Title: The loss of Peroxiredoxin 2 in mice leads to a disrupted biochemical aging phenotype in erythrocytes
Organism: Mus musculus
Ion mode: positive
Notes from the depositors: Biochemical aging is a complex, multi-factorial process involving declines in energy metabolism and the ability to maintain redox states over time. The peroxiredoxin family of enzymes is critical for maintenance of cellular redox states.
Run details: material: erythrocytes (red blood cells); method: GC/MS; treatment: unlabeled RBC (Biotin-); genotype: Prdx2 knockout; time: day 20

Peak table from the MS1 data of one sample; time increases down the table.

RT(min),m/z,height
7.06,76.0,9.4e4
7.06,193.1,7.6e4
7.06,71.3,6.5e4
7.08,56.1,1.3e5
7.08,69.1,1.2e5
7.08,99.1,9.1e4
7.08,169.9,7.1e4
7.09,206.4,8.3e4
7.09,112.1,3.1e5
7.09,96.1,1.8e5
7.09,111.2,7.9e4
7.10,100.0,2.1e5
7.10,103.0,7.9e4
7.10,320.2,7.8e4
7.10,101.1,3.4e5
7.10,292.2,3.3e5
7.10,217.2,3.1e5
7.10,128.1,2.8e5
7.10,100.3,2.8e5
7.10,57.1,2.3e5
7.10,202.1,2.0e5
7.10,129.1,1.9e5
7.10,132.9,1.7e5
7.10,293.2,1.7e5
7.10,203.2,1.7e5
7.10,59.1,1.7e5
7.10,131.1,1.4e5
7.10,130.1,1.3e5
7.10,149.2,1.1e5
7.10,191.2,9.8e4
7.10,115.0,9.0e4
7.10,71.1,8.0e4
7.10,102.1,7.6e4
7.10,86.1,6.9e4
7.11,57.0,2.6e5
7.11,148.1,1.6e5
7.11,133.1,1.3e5
7.11,132.2,1.2e5
7.11,76.0,1.0e5
7.11,145.7,9.0e4
